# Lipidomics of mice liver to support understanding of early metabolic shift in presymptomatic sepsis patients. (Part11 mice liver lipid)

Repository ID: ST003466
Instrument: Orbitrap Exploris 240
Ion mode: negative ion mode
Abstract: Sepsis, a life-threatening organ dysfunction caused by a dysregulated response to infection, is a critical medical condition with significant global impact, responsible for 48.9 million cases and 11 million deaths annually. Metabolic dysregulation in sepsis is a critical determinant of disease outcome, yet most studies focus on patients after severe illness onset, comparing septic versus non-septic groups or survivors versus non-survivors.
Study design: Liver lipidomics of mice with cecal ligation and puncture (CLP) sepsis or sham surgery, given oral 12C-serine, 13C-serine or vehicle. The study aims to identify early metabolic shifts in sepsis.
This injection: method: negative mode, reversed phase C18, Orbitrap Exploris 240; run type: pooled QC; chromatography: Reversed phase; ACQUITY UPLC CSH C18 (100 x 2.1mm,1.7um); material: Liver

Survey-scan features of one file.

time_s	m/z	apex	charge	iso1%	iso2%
87	1015.125	7.0e5	-	-	-
87	645.072	6.5e5	1	37	-
87	493.069	4.8e5	1	28	-
87	434.872	4.6e5	-	-	-
87	1017.122	2.7e5	1	53	-
87	622.001	2.7e5	-	-	-
87	733.046	1.8e5	-	-	-
87	625.001	1.7e5	-	-	-
87	599.320	5.5e5	-	-	-
87	623.954	2.6e5	-	-	-
87	632.001	1.9e5	-	-	-
87	294.885	1.7e5	-	-	-
88	589.978	5.8e5	-	-	-
88	608.986	3.4e5	1	44	79
88	619.016	2.2e5	-	-	-
88	592.101	1.7e5	-	-	-
89	485.338	2.6e5	1	30	-
89	590.065	2.0e5	-	-	-
89	608.251	3.1e5	-	-	-
89	546.281	2.5e5	1	26	-
89	678.977	2.3e5	-	-	-
89	524.299	2.3e5	-	-	-
90	581.958	2.4e5	1	34	57
90	426.103	1.6e5	-	-	-
91	563.033	1.7e6	1	42	30
91	637.051	1.4e6	1	53	38
91	549.070	5.8e5	1	37	-
91	299.026	2.3e5	1	25	-
91	655.977	1.8e5	1	52	76
93	493.069	7.3e5	1	38	25
94	609.037	9.7e5	1	42	29
94	371.066	5.0e5	1	31	18
94	655.062	5.2e5	1	53	44
99	681.096	6.0e5	1	68	44
100	299.026	2.7e5	-	-	-
100	655.976	1.7e5	-	-	-
100	655.063	6.6e5	1	47	35
100	521.083	6.2e5	1	49	32
100	691.953	4.2e5	1	50	88
100	701.982	2.2e5	1	52	67
100	733.040	1.7e5	1	49	40
102	637.052	1.2e6	1	52	35
103	533.040	5.0e5	1	33	23
104	606.038	3.4e5	1	46	31
106	596.010	6.0e5	1	44	57
108	445.079	7.8e5	1	30	-
108	371.066	4.3e5	1	26	15
108	440.027	3.8e5	1	35	22
108	491.998	3.7e5	1	44	55
108	481.969	3.0e5	1	25	98
108	502.027	2.7e5	1	37	13
108	523.056	2.5e5	1	40	22
108	221.842	1.9e5	-	-	-
108	487.126	1.7e5	1	40	-
109	607.077	1.4e6	1	52	33
109	447.063	4.1e5	1	43	24
109	563.069	3.3e5	1	48	28
109	626.002	2.9e5	1	44	56
109	357.013	1.7e5	1	22	22
112	655.976	4.0e5	1	47	67
113	666.005	1.7e5	1	53	37
114	346.018	2.3e5	1	15	-
114	210.950	1.4e6	-	-	-
114	256.955	1.3e6	-	-	-
114	493.242	5.9e5	1	26	6
114	221.025	5.5e5	1	8	-
114	636.349	5.4e5	1	30	8
114	341.049	4.8e5	1	11	-
114	698.320	4.5e5	1	29	7
114	299.002	3.9e5	1	9	-
114	219.845	2.9e5	-	-	-
114	766.307	2.4e5	1	33	-
114	204.974	2.1e5	-	-	-
114	228.960	1.9e5	-	-	-
114	254.957	1.7e5	-	-	-
115	653.082	1.7e5	1	50	-
118	663.994	1.0e6	-	-	-
118	502.859	3.7e5	-	-	-
118	697.974	3.1e5	-	-	-
118	638.834	1.6e5	-	-	-
119	371.066	1.6e6	1	30	17
119	1160.165	1.0e6	1	107	-
119	719.091	6.1e5	1	61	49
119	667.116	5.0e5	1	68	-
119	720.010	4.9e5	-	-	-
119	636.060	3.2e5	-	-	-
119	1115.244	3.1e5	-	-	-
119	694.112	2.4e5	-	-	-
119	447.063	2.3e5	-	-	-
120	203.087	1.5e6	-	-	-
120	664.060	1.0e6	1	56	50
120	695.110	8.6e5	1	55	-
120	623.109	7.9e5	1	49	103
120	548.297	7.5e5	-	-	-
120	679.023	7.2e5	-	-	-
120	201.071	7.1e5	-	-	-
120	507.121	6.9e5	1	52	-
120	563.130	6.7e5	-	-	-
120	722.008	5.7e5	1	40	-
120	560.134	5.3e5	-	-	-
120	678.025	5.2e5	-	-	-
120	606.140	5.0e5	-	-	-
120	649.089	4.2e5	-	-	-
120	697.019	4.0e5	-	-	-
120	618.057	3.5e5	-	-	-
120	431.032	3.3e5	-	-	-
120	691.021	2.6e5	-	-	-
120	665.155	2.6e5	-	-	-
120	668.032	2.0e5	-	-	-
120	1124.188	1.6e6	-	-	-
120	607.137	1.6e6	1	48	31
120	561.131	1.6e6	-	-	-
120	299.043	1.2e6	-	-	-
120	562.131	1.1e6	-	-	-
120	285.065	9.2e5	-	-	-
120	359.083	6.8e5	-	-	-
120	680.024	5.3e5	-	-	-
120	203.074	5.2e5	-	-	-
120	695.020	4.7e5	-	-	-
120	317.072	4.6e5	-	-	-
120	678.254	4.1e5	-	-	-
120	696.020	4.1e5	-	-	-
120	615.118	3.8e5	1	50	87
120	699.019	3.4e5	-	-	-
120	694.021	2.7e5	-	-	-
120	677.025	2.6e5	-	-	-
120	619.058	2.5e5	-	-	-
120	227.492	1.8e5	-	-	-
120	706.018	1.7e5	-	-	-
121	681.024	7.7e5	1	61	-
121	610.267	7.2e5	-	-	-
121	693.134	5.6e5	-	-	-
121	635.059	5.0e5	-	-	-
121	675.025	4.7e5	-	-	-
121	315.058	2.8e5	-	-	-
121	625.030	2.4e5	-	-	-
122	934.339	4.0e5	1	84	-
122	523.062	8.9e5	1	42	30
122	674.024	4.8e5	-	-	-
122	889.370	4.4e5	1	82	-
122	730.039	2.8e5	-	-	-
122	508.876	2.5e5	-	-	-
123	709.019	3.0e5	1	44	-
123	721.012	2.9e5	-	-	-
123	693.033	2.2e5	-	-	-
123	662.997	1.0e6	-	-	-
123	697.110	2.9e5	-	-	-
123	685.075	1.6e5	-	-	-
124	661.000	1.2e6	-	-	-
124	683.077	4.5e5	-	-	-
124	664.995	3.3e5	1	56	-
124	695.977	2.3e5	1	66	-
125	683.004	3.5e5	1	54	65
125	664.082	2.7e5	1	53	44
125	506.325	1.8e5	1	33	-
125	637.052	6.0e5	1	43	37
126	711.070	2.6e5	1	63	48
127	577.084	1.4e6	1	47	26
127	210.950	8.8e5	-	-	-
127	299.002	2.8e5	-	-	-
127	341.049	2.4e5	-	-	-
127	596.010	1.9e5	1	55	53
127	219.845	1.9e5	-	-	-
127	497.092	3.0e5	1	38	68
127	890.372	1.8e5	-	-	-
128	492.108	5.7e5	-	-	-
128	493.242	5.1e5	1	29	9
128	671.099	2.6e5	1	68	-
128	494.105	2.1e5	-	-	-
128	346.018	1.8e5	-	-	-
128	517.240	1.8e5	-	-	-
128	491.115	1.6e5	-	-	-
129	523.061	3.1e5	1	46	-
129	505.051	1.9e5	1	50	31
129	299.026	1.5e6	-	-	-
129	666.536	8.2e5	-	-	-
129	447.064	6.7e5	1	38	-
129	373.045	4.5e5	1	31	19
129	325.184	4.1e5	1	20	-
129	311.169	4.0e5	1	23	-
129	300.026	3.2e5	-	-	-
129	357.014	2.5e5	1	32	19
129	803.396	2.3e5	1	63	78
129	339.200	2.1e5	1	21	-
129	731.508	2.0e5	1	54	-
129	277.184	1.9e5	-	-	-
129	683.504	1.9e5	1	50	-
129	801.400	1.8e5	1	80	-
129	575.196	1.6e5	-	-	-
130	417.244	9.7e5	1	23	6
130	495.221	6.1e5	1	22	-
130	224.027	6.1e5	1	12	-
130	421.226	4.0e5	1	22	-
130	221.025	3.8e5	-	-	-
130	513.226	3.3e5	1	20	-
130	429.195	2.5e5	1	28	-
130	474.192	2.4e5	1	33	-
130	297.153	2.3e5	1	17	-
130	248.900	2.2e5	-	-	-
130	429.266	1.7e5	1	22	-
